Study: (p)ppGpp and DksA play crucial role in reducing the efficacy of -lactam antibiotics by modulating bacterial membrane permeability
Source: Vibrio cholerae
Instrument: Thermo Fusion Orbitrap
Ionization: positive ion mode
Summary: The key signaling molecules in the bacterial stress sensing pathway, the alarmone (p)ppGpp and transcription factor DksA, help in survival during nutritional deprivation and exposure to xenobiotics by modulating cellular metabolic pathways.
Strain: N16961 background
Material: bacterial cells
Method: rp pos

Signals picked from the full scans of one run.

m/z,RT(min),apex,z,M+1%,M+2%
115.0503,1.08,5.6e3,-,-,-
163.0390,1.08,4.9e3,-,-,-
226.1591,1.08,4.2e3,-,-,-
136.1050,1.08,3.9e3,-,-,-
93.0128,1.08,3.6e3,-,-,-
242.5620,1.11,3.7e4,-,-,-
247.1289,1.11,3.6e4,-,-,-
374.1030,1.11,8.5e3,-,-,-
297.2789,1.11,5.9e3,-,-,-
100.1122,1.11,5.7e3,-,-,-
375.1017,1.11,5.6e3,-,-,-
83.0493,1.11,5.5e3,-,-,-
395.1424,1.14,3.8e4,-,-,-
484.1168,1.14,3.3e4,-,-,-
130.9652,1.14,2.0e4,-,-,-
153.0537,1.14,1.9e4,-,-,-
74.0683,1.14,7.0e3,-,-,-
165.1274,1.14,6.8e3,-,-,-
119.0704,1.14,5.7e3,-,-,-
349.0545,1.17,2.5e4,-,-,-
370.0525,1.17,1.3e4,-,-,-
245.0768,1.17,1.1e4,-,-,-
192.1594,1.17,1.0e4,-,-,-
245.0962,1.17,8.6e3,-,-,-
375.2239,1.17,7.7e3,-,-,-
193.1219,1.17,6.5e3,-,-,-
266.0871,1.17,5.9e3,-,-,-
349.0676,1.17,5.1e3,-,-,-
214.9976,1.20,2.8e4,-,-,-
212.9593,1.20,2.6e4,-,-,-
196.9870,1.20,2.5e4,-,-,-
205.0707,1.20,2.2e4,-,-,-
135.0166,1.20,1.6e4,-,-,-
187.0600,1.20,1.6e4,-,-,-
130.0863,1.20,1.4e4,-,-,-
259.0925,1.20,1.3e4,-,-,-
267.0588,1.20,1.1e4,-,-,-
301.1507,1.20,8.2e3,-,-,-
229.0036,1.20,8.0e3,-,-,-
219.1340,1.20,5.1e3,-,-,-
289.2373,1.20,4.6e3,-,-,-
240.1078,1.22,3.2e4,-,-,-
261.0371,1.22,2.9e4,-,-,-
172.9770,1.22,2.2e4,-,-,-
234.0973,1.22,2.1e4,-,-,-
306.3003,1.22,1.6e4,-,-,-
141.0910,1.22,1.4e4,-,-,-
203.1795,1.22,1.0e4,-,-,-
143.9969,1.22,8.7e3,-,-,-
278.2327,1.22,7.0e3,-,-,-
285.2425,1.22,5.3e3,-,-,-
141.9587,1.25,3.8e4,-,-,-
231.0975,1.25,3.6e4,-,-,-
320.3160,1.25,3.0e4,-,-,-
125.9863,1.25,1.9e4,-,-,-
198.0373,1.25,1.2e4,-,-,-
84.0809,1.25,1.0e4,-,-,-
158.0029,1.25,8.7e3,-,-,-
332.2796,1.25,8.5e3,-,-,-
128.0194,1.25,6.1e3,-,-,-
173.0808,1.25,6.0e3,-,-,-
225.1486,1.25,5.5e3,-,-,-
243.1955,1.25,4.8e3,-,-,-
176.0554,1.28,1.2e4,-,-,-
286.0898,1.28,1.1e4,-,-,-
184.9855,1.28,7.7e3,-,-,-
207.1591,1.31,5.8e3,-,-,-
168.0655,1.34,1.1e4,-,-,-
398.2903,1.34,8.3e3,-,-,-
148.0427,1.37,1.6e4,-,-,-
124.0568,1.37,7.8e3,-,-,-
236.0765,1.37,6.5e3,-,-,-
449.1215,1.37,5.7e3,-,-,-
161.9814,1.37,5.6e3,-,-,-
460.9494,1.37,4.1e3,-,-,-
330.0731,1.40,1.2e4,-,-,-
128.1152,1.40,7.3e3,-,-,-
176.9707,1.40,4.6e3,-,-,-
223.0966,1.40,4.0e3,-,-,-
165.0910,1.43,3.6e4,-,-,-
104.0530,1.43,2.2e4,-,-,-
131.0340,1.43,9.3e3,-,-,-
172.0403,1.43,8.8e3,-,-,-
107.0493,1.43,8.4e3,-,-,-
289.1507,1.43,6.8e3,-,-,-
303.1663,1.43,6.1e3,-,-,-
136.1203,1.43,4.1e3,-,-,-
141.0659,1.43,4.1e3,-,-,-
171.0264,1.46,1.2e4,-,-,-
129.0544,1.46,8.8e3,-,-,-
520.1394,1.46,7.4e3,-,-,-
128.1071,1.46,6.5e3,-,-,-
165.1387,1.46,5.7e3,-,-,-
223.1603,1.46,5.5e3,-,-,-
227.2370,1.49,1.3e4,-,-,-
464.1432,1.49,1.2e4,-,-,-
680.1102,1.49,1.0e4,-,-,-
183.1015,1.49,9.9e3,-,-,-
110.1046,1.49,8.9e3,-,-,-
365.0689,1.49,6.6e3,-,-,-
160.0969,1.49,5.7e3,-,-,-
267.1956,1.49,5.5e3,-,-,-
333.1770,1.49,5.0e3,-,-,-
464.1307,1.49,4.4e3,-,-,-
220.0816,1.52,1.3e4,-,-,-
225.1842,1.52,6.4e3,-,-,-
203.1067,1.52,6.2e3,-,-,-
243.2319,1.52,5.6e3,-,-,-
140.0324,1.52,4.9e3,-,-,-
286.2823,1.52,4.7e3,-,-,-
242.2196,1.52,4.2e3,-,-,-
240.1078,1.55,1.5e4,-,-,-
255.2683,1.55,1.3e4,-,-,-
141.0910,1.55,1.3e4,-,-,-
115.0390,1.55,8.8e3,-,-,-
137.0598,1.55,8.4e3,-,-,-
158.1257,1.55,6.1e3,-,-,-
248.9674,1.55,4.6e3,-,-,-
145.0859,1.55,4.1e3,-,-,-
173.0805,1.55,3.8e3,-,-,-
205.0707,1.58,2.0e4,-,-,-
187.0601,1.58,9.9e3,-,-,-
267.1320,1.58,7.8e3,-,-,-
100.1122,1.58,5.3e3,-,-,-
197.1151,1.58,4.5e3,-,-,-
130.9652,1.61,2.5e4,-,-,-
224.0778,1.61,1.6e4,-,-,-
381.1018,1.61,1.5e4,-,-,-
224.1142,1.61,9.0e3,-,-,-
181.0097,1.61,6.3e3,-,-,-
225.1829,1.61,6.1e3,-,-,-
174.1278,1.61,4.8e3,-,-,-
175.0237,1.61,4.7e3,-,-,-
433.2788,1.64,1.5e4,-,-,-
477.0420,1.64,1.0e4,-,-,-
311.0403,1.64,9.3e3,-,-,-
253.0148,1.64,5.0e3,-,-,-
239.1490,1.64,4.7e3,-,-,-
130.1308,1.64,4.3e3,-,-,-
175.0017,1.67,3.9e4,-,-,-
138.0429,1.67,3.6e4,-,-,-
215.0162,1.67,2.3e4,-,-,-
296.0635,1.67,1.4e4,-,-,-
210.0608,1.67,1.3e4,-,-,-
419.2631,1.67,1.2e4,-,-,-
220.9983,1.67,9.7e3,-,-,-
357.0670,1.67,8.9e3,-,-,-
161.9696,1.67,8.7e3,-,-,-
182.1037,1.67,8.3e3,-,-,-
205.1183,1.67,7.6e3,-,-,-
276.9867,1.67,7.2e3,-,-,-
373.0806,1.67,6.4e3,-,-,-
383.1676,1.67,4.9e3,-,-,-
375.1016,1.67,4.7e3,-,-,-
247.1289,1.70,2.8e4,-,-,-
298.1146,1.70,1.7e4,-,-,-
129.0183,1.70,9.8e3,-,-,-
274.0814,1.70,8.1e3,-,-,-
187.1078,1.70,7.5e3,-,-,-
250.1299,1.70,6.0e3,-,-,-
173.1285,1.70,5.7e3,-,-,-
186.9914,1.70,4.6e3,-,-,-
136.1050,1.70,4.4e3,-,-,-
167.9716,1.73,9.9e3,-,-,-
193.1222,1.73,7.5e3,-,-,-
217.1071,1.76,8.9e3,-,-,-
177.0071,1.76,7.4e3,-,-,-
320.1453,1.76,5.6e3,-,-,-
136.0758,1.76,5.5e3,-,-,-
223.0966,1.76,5.3e3,-,-,-
302.1722,1.76,4.6e3,-,-,-
333.1770,1.79,6.0e3,-,-,-
180.0881,1.79,5.4e3,-,-,-
116.0166,1.79,5.0e3,-,-,-
158.0812,1.79,4.6e3,-,-,-
112.0758,1.79,3.3e3,-,-,-
152.0319,1.82,2.7e4,-,-,-
120.9809,1.82,2.6e4,-,-,-
141.0910,1.82,1.5e4,-,-,-
246.1449,1.82,1.1e4,-,-,-
344.0913,1.82,6.7e3,-,-,-
299.2945,1.85,1.1e4,-,-,-
255.1721,1.85,9.1e3,-,-,-
166.0724,1.85,7.3e3,-,-,-
392.2878,1.85,4.8e3,-,-,-
250.1884,1.85,4.6e3,-,-,-
197.1160,1.85,3.7e3,-,-,-
186.1570,1.85,3.7e3,-,-,-
165.0910,1.87,3.9e4,1,15,-
290.1347,1.87,2.3e4,-,-,-
463.1457,1.87,1.7e4,-,-,-
442.3010,1.87,4.9e3,-,-,-
251.2006,1.87,4.7e3,-,-,-
96.0890,1.87,4.3e3,-,-,-
88.0394,1.87,4.3e3,-,-,-
203.1431,1.87,4.1e3,-,-,-
175.0965,1.87,4.1e3,-,-,-
235.2461,1.90,1.2e4,-,-,-
129.0546,1.90,8.6e3,-,-,-
359.3157,1.90,6.0e3,-,-,-
189.1122,1.90,5.6e3,-,-,-
313.2142,1.90,4.0e3,-,-,-
266.0425,1.93,9.7e3,-,-,-
362.1388,1.93,7.3e3,-,-,-
241.1799,1.93,5.9e3,-,-,-
81.0449,1.93,5.7e3,-,-,-
368.0855,1.93,5.5e3,-,-,-
93.0128,1.93,5.1e3,-,-,-
163.0606,1.93,4.4e3,-,-,-
250.2014,1.93,4.0e3,-,-,-
130.9652,1.96,2.9e4,-,-,-
209.1900,1.96,1.1e4,-,-,-
300.0613,1.96,6.5e3,-,-,-
179.1795,1.96,4.1e3,-,-,-
227.9383,1.99,1.3e4,-,-,-
159.1380,1.99,1.3e4,-,-,-
233.1133,1.99,9.7e3,-,-,-
211.1329,1.99,5.9e3,-,-,-
143.0816,1.99,5.8e3,-,-,-
95.0493,1.99,5.6e3,-,-,-
239.1490,1.99,5.5e3,-,-,-
245.9490,1.99,5.4e3,-,-,-
242.2196,1.99,4.8e3,-,-,-
449.1213,1.99,4.8e3,-,-,-
181.0860,1.99,4.4e3,-,-,-
259.1037,2.02,2.3e4,-,-,-
332.0755,2.02,1.9e4,-,-,-
158.1540,2.02,1.6e4,-,-,-
132.9983,2.02,1.4e4,-,-,-
170.0813,2.02,8.2e3,-,-,-
258.2509,2.02,7.2e3,-,-,-
235.1541,2.02,5.8e3,-,-,-
141.0547,2.02,5.3e3,-,-,-
594.1580,2.02,5.0e3,-,-,-
384.9675,2.02,4.9e3,-,-,-
194.1621,2.02,4.9e3,-,-,-
375.1017,2.02,4.5e3,-,-,-
97.0077,2.02,4.0e3,-,-,-
189.9924,2.02,3.8e3,-,-,-
125.1326,2.05,8.4e3,-,-,-
237.1846,2.05,7.5e3,-,-,-
225.1850,2.05,6.9e3,-,-,-
203.1067,2.05,5.3e3,-,-,-
219.2108,2.05,4.1e3,-,-,-
142.1672,2.05,4.0e3,-,-,-
172.1413,2.08,6.4e3,-,-,-
179.1066,2.08,5.5e3,-,-,-
139.0503,2.11,1.8e4,-,-,-
173.1536,2.11,1.1e4,-,-,-
104.0343,2.11,4.5e3,-,-,-
137.1074,2.11,3.9e3,-,-,-
149.0123,2.11,3.8e3,-,-,-
225.2213,2.14,1.2e4,-,-,-
139.1393,2.14,5.7e3,-,-,-
316.1333,2.14,5.2e3,-,-,-
107.0009,2.14,4.9e3,-,-,-
191.1795,2.14,4.7e3,-,-,-
252.1887,2.14,3.8e3,-,-,-
202.1802,2.17,3.3e4,-,-,-
163.0182,2.17,1.6e4,-,-,-
91.0391,2.17,9.2e3,-,-,-
101.0235,2.17,8.0e3,-,-,-
86.1047,2.17,6.5e3,-,-,-
361.1719,2.17,6.2e3,-,-,-
455.4073,2.17,6.2e3,-,-,-
152.0165,2.17,4.9e3,-,-,-
243.1955,2.17,4.0e3,-,-,-
284.2666,2.20,1.1e4,-,-,-
225.0430,2.20,6.8e3,-,-,-
176.9707,2.20,6.0e3,-,-,-
264.1079,2.20,5.9e3,-,-,-
278.1833,2.20,5.6e3,-,-,-
175.1482,2.20,5.5e3,-,-,-
246.0972,2.20,4.5e3,-,-,-
383.1677,2.20,4.2e3,-,-,-
130.9652,2.23,2.7e4,-,-,-
217.1183,2.23,1.8e4,-,-,-
166.9863,2.23,7.7e3,-,-,-
193.1223,2.23,6.8e3,-,-,-
228.0301,2.23,6.2e3,-,-,-
286.0898,2.23,6.1e3,-,-,-
217.1068,2.23,4.8e3,-,-,-
241.2050,2.23,4.4e3,-,-,-
111.0554,2.23,4.2e3,-,-,-
273.2061,2.23,3.2e3,-,-,-
141.0911,2.26,1.7e4,-,-,-
176.9845,2.26,1.2e4,-,-,-
77.0599,2.26,1.2e4,-,-,-
195.9665,2.26,7.3e3,-,-,-
223.1604,2.26,6.9e3,-,-,-
129.0545,2.26,6.9e3,-,-,-
225.1486,2.26,5.2e3,-,-,-
280.0968,2.26,4.5e3,-,-,-
241.9540,2.26,4.3e3,-,-,-
188.1155,2.29,9.8e3,-,-,-
76.0395,2.29,9.3e3,-,-,-
183.1014,2.29,8.9e3,-,-,-
165.1638,2.29,6.6e3,-,-,-
211.1329,2.29,6.2e3,-,-,-
173.0800,2.29,5.0e3,-,-,-
313.2140,2.29,4.1e3,-,-,-
431.0682,2.32,6.4e3,-,-,-
267.2320,2.32,4.9e3,-,-,-
227.1642,2.35,6.5e3,-,-,-
133.0496,2.35,5.0e3,-,-,-
100.1122,2.35,4.4e3,-,-,-
159.0652,2.38,6.6e3,-,-,-
383.0336,2.38,6.3e3,-,-,-
201.1122,2.38,5.6e3,-,-,-
301.0587,2.38,4.2e3,-,-,-
343.9938,2.41,3.4e4,-,-,-
345.0018,2.41,2.7e4,-,-,-
313.0518,2.41,2.4e4,-,-,-
542.0579,2.41,1.2e4,-,-,-
573.0991,2.41,1.0e4,-,-,-
513.1044,2.41,9.9e3,-,-,-
579.0428,2.41,9.7e3,-,-,-
253.2527,2.41,9.4e3,-,-,-
533.1106,2.41,6.1e3,-,-,-
361.0460,2.41,5.9e3,-,-,-
569.0872,2.41,5.8e3,-,-,-
152.0165,2.41,4.7e3,-,-,-
102.0632,2.41,3.9e3,-,-,-
181.0849,2.41,3.8e3,-,-,-
334.9729,2.44,1.5e4,-,-,-
283.0329,2.44,1.3e4,-,-,-
278.5726,2.44,9.6e3,-,-,-
302.1720,2.44,7.2e3,-,-,-
578.0347,2.44,7.0e3,-,-,-
142.1308,2.44,5.7e3,-,-,-
609.0928,2.44,5.6e3,-,-,-
186.1570,2.44,5.5e3,-,-,-
631.0763,2.44,4.2e3,-,-,-
325.0175,2.47,1.4e4,-,-,-
135.9454,2.47,1.4e4,-,-,-
315.0404,2.47,1.3e4,-,-,-
213.2213,2.47,9.5e3,-,-,-
139.1482,2.47,9.3e3,-,-,-
161.0961,2.47,7.1e3,-,-,-
187.0965,2.47,6.9e3,-,-,-
177.1274,2.47,4.9e3,-,-,-
115.0503,2.47,3.9e3,-,-,-
269.1609,2.49,1.2e4,-,-,-
103.0391,2.49,5.8e3,-,-,-
272.2666,2.49,4.6e3,-,-,-
285.2425,2.49,4.2e3,-,-,-
72.0890,2.49,3.8e3,-,-,-
165.0910,2.52,3.8e4,-,-,-
171.1744,2.52,1.2e4,-,-,-
184.9693,2.52,8.2e3,-,-,-
430.0888,2.52,5.7e3,-,-,-
112.0839,2.52,4.9e3,-,-,-
181.0859,2.52,4.8e3,-,-,-
117.1023,2.52,4.0e3,-,-,-
130.9652,2.55,2.8e4,-,-,-
136.1203,2.55,5.9e3,-,-,-
226.1591,2.55,5.3e3,-,-,-
194.1468,2.55,5.1e3,-,-,-
270.2510,2.55,4.9e3,-,-,-
106.9921,2.58,1.2e4,-,-,-
71.0493,2.58,1.1e4,-,-,-
149.0449,2.58,9.9e3,-,-,-
108.0809,2.58,9.7e3,-,-,-
193.0288,2.58,9.7e3,-,-,-
149.1325,2.58,9.1e3,-,-,-
131.0703,2.58,7.3e3,-,-,-
237.1846,2.58,6.9e3,-,-,-
194.1621,2.58,5.9e3,-,-,-
375.1017,2.58,5.1e3,-,-,-
359.3158,2.58,4.9e3,-,-,-
203.1431,2.58,4.6e3,-,-,-
120.9809,2.61,2.9e4,-,-,-
373.0807,2.61,5.9e3,-,-,-
286.2823,2.61,5.7e3,-,-,-
344.1107,2.61,4.8e3,-,-,-
253.1799,2.61,4.4e3,-,-,-
189.0006,2.61,4.3e3,-,-,-
165.0910,2.64,3.5e4,-,-,-
130.9652,2.64,2.6e4,-,-,-
164.9481,2.64,1.9e4,-,-,-
134.9869,2.64,1.7e4,-,-,-
86.9929,2.64,1.6e4,-,-,-
159.9692,2.64,1.4e4,-,-,-
239.2370,2.64,8.0e3,-,-,-
213.1486,2.64,6.8e3,-,-,-
100.0394,2.64,5.8e3,-,-,-
137.1074,2.64,4.7e3,-,-,-
392.2878,2.64,4.5e3,-,-,-
152.9975,2.67,1.6e4,-,-,-
146.9740,2.67,8.3e3,-,-,-
394.3470,2.67,6.4e3,-,-,-
141.0659,2.67,4.5e3,-,-,-
118.0945,2.67,3.8e3,-,-,-
136.9532,2.70,2.2e4,-,-,-
163.9403,2.70,1.6e4,-,-,-
535.1883,2.70,1.6e4,-,-,-
236.2090,2.70,5.8e3,-,-,-
160.0969,2.70,5.7e3,-,-,-
278.2327,2.70,5.3e3,-,-,-
257.2112,2.70,5.2e3,-,-,-
